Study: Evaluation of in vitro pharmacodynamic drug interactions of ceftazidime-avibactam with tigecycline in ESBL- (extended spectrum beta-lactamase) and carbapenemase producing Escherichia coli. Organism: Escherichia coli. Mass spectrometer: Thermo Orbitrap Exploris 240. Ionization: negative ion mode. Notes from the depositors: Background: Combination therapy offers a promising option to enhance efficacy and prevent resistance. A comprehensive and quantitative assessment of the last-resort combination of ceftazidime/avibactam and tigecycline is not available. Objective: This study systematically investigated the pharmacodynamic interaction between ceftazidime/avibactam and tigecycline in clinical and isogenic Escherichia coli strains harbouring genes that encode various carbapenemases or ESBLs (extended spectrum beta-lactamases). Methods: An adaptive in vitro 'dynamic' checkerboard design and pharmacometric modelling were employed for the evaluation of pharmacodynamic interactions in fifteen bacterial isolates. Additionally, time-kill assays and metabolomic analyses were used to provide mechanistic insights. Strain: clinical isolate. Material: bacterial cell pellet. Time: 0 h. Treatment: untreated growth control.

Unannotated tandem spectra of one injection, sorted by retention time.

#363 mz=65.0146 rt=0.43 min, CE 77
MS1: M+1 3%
65.015 : 1000
64.007 : 26

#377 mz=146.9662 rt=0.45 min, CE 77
61.988 : 1000
120.057 : 95
105.046 : 85
65.015 : 78

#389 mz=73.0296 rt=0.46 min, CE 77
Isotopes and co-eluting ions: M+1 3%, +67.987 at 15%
73.030 : 1000

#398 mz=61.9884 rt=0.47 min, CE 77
61.988 : 1000
45.994 : 68

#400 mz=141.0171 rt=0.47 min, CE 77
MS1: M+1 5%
59.014 : 1000
84.298 : 32

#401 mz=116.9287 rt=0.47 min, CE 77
116.928 : 1000
99.926 : 367
90.010 : 62
53.054 : 16

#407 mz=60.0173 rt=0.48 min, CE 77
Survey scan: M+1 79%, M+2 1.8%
60.017 : 1000
59.985 : 23

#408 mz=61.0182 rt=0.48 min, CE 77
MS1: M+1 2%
61.018 : 1000
60.993 : 10

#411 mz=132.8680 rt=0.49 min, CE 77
132.868 : 1000
65.015 : 140
106.041 : 74
41.015 : 45

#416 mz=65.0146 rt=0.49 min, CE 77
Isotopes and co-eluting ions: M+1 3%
65.015 : 1000
64.007 : 24

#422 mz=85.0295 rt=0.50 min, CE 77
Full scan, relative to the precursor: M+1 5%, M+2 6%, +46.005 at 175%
85.030 : 1000
78.342 : 183

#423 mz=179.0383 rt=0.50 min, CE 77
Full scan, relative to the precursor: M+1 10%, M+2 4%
45.200 : 1000
57.514 : 989
88.209 : 964
62.188 : 929
105.168 : 897
68.585 : 854
64.574 : 803
44.877 : 792

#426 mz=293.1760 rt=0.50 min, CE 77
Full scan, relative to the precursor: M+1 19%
221.155 : 1000
236.105 : 663
220.147 : 557
274.882 : 74
192.116 : 73
96.960 : 57
293.179 : 55
71.014 : 50
193.161 : 33

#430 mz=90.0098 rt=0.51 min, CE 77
90.010 : 1000
40.726 : 98
50.832 : 93

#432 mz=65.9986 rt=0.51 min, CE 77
65.999 : 1000
62.377 : 52
50.928 : 50

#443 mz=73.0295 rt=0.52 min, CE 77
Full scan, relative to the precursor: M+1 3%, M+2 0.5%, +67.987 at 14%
73.030 : 1000

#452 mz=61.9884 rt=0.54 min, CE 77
61.988 : 1000
45.994 : 76

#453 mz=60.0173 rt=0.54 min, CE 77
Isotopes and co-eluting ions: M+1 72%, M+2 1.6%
60.017 : 1000
59.985 : 33

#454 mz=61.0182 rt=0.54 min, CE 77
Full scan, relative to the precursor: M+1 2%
61.018 : 1000
60.993 : 10

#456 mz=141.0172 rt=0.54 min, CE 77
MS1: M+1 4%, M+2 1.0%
59.014 : 1000

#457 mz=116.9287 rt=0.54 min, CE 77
116.928 : 1000
99.926 : 363
90.010 : 113
65.015 : 20

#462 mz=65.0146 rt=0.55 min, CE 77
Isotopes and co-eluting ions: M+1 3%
65.015 : 1000
64.007 : 27

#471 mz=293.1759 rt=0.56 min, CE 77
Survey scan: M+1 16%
221.155 : 1000
236.106 : 612
220.147 : 485
274.882 : 83
192.115 : 67
71.014 : 65
293.179 : 56
96.960 : 45
218.095 : 36

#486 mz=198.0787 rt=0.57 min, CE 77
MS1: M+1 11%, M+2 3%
171.068 : 1000
179.985 : 585
198.076 : 558
157.053 : 486
78.899 : 437

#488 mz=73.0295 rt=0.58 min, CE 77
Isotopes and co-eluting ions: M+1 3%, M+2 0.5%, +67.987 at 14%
73.030 : 1000

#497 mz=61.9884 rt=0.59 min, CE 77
61.988 : 1000
45.994 : 59

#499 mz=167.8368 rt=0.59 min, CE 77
132.868 : 1000
167.837 : 113

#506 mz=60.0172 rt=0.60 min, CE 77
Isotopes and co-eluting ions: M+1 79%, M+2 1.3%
60.017 : 1000
59.985 : 26

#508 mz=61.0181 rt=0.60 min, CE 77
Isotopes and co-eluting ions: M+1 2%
61.018 : 1000
60.993 : 13

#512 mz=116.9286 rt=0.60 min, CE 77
116.929 : 1000
99.926 : 385
90.010 : 95
103.985 : 19

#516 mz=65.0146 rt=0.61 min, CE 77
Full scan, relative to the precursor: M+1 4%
65.015 : 1000
64.007 : 26

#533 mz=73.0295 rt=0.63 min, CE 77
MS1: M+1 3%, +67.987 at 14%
73.030 : 1000
72.993 : 6

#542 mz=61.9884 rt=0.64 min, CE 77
61.988 : 1000
45.994 : 72

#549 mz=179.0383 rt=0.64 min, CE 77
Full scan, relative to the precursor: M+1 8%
149.419 : 1000
56.081 : 712
43.562 : 690
50.992 : 676

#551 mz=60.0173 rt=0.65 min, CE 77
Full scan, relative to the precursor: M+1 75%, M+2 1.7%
60.017 : 1000
59.985 : 24

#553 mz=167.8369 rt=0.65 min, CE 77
132.868 : 1000
167.837 : 117
137.019 : 70
75.437 : 63
48.308 : 59
55.860 : 57

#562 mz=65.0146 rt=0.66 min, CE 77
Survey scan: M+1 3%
65.015 : 1000
64.007 : 35

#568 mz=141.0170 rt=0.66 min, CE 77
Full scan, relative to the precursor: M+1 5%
59.014 : 1000
114.010 : 33

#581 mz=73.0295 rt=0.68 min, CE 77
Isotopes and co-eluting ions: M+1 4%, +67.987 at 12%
73.030 : 1000

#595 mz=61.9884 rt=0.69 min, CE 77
61.989 : 1000
45.994 : 78

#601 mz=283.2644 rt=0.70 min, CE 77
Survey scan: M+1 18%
283.264 : 1000
283.346 : 9
283.200 : 7
283.181 : 6
283.331 : 6

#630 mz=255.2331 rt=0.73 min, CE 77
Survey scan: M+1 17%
255.233 : 1000
255.290 : 8
255.302 : 7
255.162 : 6

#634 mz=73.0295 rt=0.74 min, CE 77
73.030 : 1000

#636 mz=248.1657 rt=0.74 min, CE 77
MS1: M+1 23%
220.171 : 1000
248.166 : 125

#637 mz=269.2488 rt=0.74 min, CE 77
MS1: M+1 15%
269.249 : 1000
98.956 : 5

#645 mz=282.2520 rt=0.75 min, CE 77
282.252 : 1000
282.171 : 9

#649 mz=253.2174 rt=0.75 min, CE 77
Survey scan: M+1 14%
253.218 : 1000
253.288 : 11
253.149 : 6

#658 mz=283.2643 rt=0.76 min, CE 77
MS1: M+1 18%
283.264 : 1000
283.346 : 7

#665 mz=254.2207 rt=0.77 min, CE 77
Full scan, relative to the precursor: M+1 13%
254.221 : 1000
254.290 : 8
254.151 : 6
254.279 : 5

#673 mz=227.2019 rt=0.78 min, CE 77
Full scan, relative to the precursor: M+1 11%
227.202 : 1000
227.142 : 8

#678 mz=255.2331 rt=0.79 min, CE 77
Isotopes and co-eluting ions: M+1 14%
255.233 : 1000
255.288 : 10
255.162 : 8

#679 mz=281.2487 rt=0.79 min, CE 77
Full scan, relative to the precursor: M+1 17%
281.249 : 1000
281.167 : 6

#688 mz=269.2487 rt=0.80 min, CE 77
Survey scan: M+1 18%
269.249 : 1000
269.215 : 58
269.148 : 8
269.325 : 7

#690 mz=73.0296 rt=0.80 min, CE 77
73.030 : 1000

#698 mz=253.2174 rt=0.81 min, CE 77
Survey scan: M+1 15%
253.217 : 1000
253.148 : 7

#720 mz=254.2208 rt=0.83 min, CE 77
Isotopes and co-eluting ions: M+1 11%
254.221 : 1000

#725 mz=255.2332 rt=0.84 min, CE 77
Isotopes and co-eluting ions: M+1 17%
255.233 : 1000
255.207 : 28
255.288 : 11
255.162 : 9

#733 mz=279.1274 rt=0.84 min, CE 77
81.953 : 1000
96.960 : 468
79.957 : 423
279.128 : 313
81.962 : 129
82.961 : 47
95.952 : 31

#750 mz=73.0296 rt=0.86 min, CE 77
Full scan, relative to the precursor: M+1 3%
73.030 : 1000
41.963 : 7

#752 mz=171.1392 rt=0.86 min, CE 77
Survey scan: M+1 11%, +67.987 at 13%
171.139 : 1000
171.102 : 9

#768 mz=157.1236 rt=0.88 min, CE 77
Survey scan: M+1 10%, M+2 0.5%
157.124 : 1000
59.014 : 9

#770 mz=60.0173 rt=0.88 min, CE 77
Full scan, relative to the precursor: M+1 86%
60.017 : 1000

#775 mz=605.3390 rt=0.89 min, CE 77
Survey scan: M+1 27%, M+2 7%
122.006 : 1000
174.991 : 976
109.638 : 894
254.780 : 874
81.393 : 783

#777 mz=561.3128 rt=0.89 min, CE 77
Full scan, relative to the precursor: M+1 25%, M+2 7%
79.958 : 1000
162.036 : 802
164.581 : 783
105.455 : 718
277.176 : 657
76.786 : 649

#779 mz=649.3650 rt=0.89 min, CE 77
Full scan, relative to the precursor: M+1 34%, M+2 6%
255.236 : 1000
79.957 : 869
213.187 : 771
479.117 : 727
380.083 : 674
338.689 : 581
307.253 : 546

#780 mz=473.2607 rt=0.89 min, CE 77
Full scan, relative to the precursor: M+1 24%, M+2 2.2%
59.014 : 1000
329.230 : 70
138.845 : 63

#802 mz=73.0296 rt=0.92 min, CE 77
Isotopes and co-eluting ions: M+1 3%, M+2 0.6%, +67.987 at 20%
73.030 : 1000

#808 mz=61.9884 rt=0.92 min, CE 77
61.988 : 1000
45.994 : 93

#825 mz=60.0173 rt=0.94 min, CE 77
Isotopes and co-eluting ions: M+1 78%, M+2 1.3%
60.017 : 1000

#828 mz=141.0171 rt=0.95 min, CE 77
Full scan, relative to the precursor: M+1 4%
59.014 : 1000

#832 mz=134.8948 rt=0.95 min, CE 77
134.895 : 1000
99.926 : 135
48.993 : 12

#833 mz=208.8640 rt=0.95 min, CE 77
208.864 : 1000
114.927 : 104
96.961 : 60
71.100 : 40
79.088 : 35

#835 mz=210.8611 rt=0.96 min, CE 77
210.861 : 1000
167.145 : 136
114.926 : 100
154.064 : 71
109.066 : 46
167.108 : 45
73.940 : 44

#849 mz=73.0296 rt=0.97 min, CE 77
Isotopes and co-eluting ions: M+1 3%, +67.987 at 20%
73.030 : 1000

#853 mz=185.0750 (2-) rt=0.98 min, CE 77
79.957 : 1000
185.075 : 297
106.981 : 36
247.139 : 35
80.965 : 35

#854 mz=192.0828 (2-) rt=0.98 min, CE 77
79.957 : 1000
192.083 : 151
56.264 : 32
163.044 : 31
286.680 : 31
259.491 : 30
106.982 : 30
93.973 : 30

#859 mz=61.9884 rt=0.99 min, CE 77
61.988 : 1000
45.994 : 81

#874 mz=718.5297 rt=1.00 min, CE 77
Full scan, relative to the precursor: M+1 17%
253.218 : 1000
282.253 : 880
281.249 : 712
254.221 : 553
78.959 : 546
283.256 : 542
255.233 : 487
256.237 : 324
152.996 : 113
257.239 : 113
140.012 : 97
122.002 : 41
196.039 : 39
284.267 : 34

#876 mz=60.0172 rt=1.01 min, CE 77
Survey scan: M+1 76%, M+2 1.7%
60.017 : 1000

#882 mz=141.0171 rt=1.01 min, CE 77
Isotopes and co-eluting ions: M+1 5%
59.014 : 1000

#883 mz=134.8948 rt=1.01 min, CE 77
134.895 : 1000
99.926 : 122
40.993 : 9

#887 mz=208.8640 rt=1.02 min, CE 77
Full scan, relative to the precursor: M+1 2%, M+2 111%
208.864 : 1000
114.927 : 120
79.957 : 50
80.965 : 47
155.965 : 39

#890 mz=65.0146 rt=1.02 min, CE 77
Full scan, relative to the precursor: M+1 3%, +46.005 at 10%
65.015 : 1000
64.007 : 28

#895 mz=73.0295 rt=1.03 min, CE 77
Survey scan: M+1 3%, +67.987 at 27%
73.030 : 1000
73.105 : 6

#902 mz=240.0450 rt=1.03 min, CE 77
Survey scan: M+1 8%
80.965 : 1000
103.077 : 45
67.106 : 44

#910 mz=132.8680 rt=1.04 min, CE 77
132.868 : 1000
60.532 : 35
129.406 : 32
83.426 : 31
54.872 : 31
52.965 : 28

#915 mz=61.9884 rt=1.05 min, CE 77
61.988 : 1000
45.993 : 58

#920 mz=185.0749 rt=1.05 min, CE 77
79.957 : 1000
80.965 : 95
77.040 : 50
117.890 : 47

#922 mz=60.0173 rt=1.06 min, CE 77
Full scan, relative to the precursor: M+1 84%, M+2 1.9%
60.017 : 1000

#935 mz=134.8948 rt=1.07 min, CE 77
134.895 : 1000
99.926 : 147
94.913 : 9

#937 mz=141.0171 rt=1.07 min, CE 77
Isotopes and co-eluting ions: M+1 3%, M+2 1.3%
59.014 : 1000
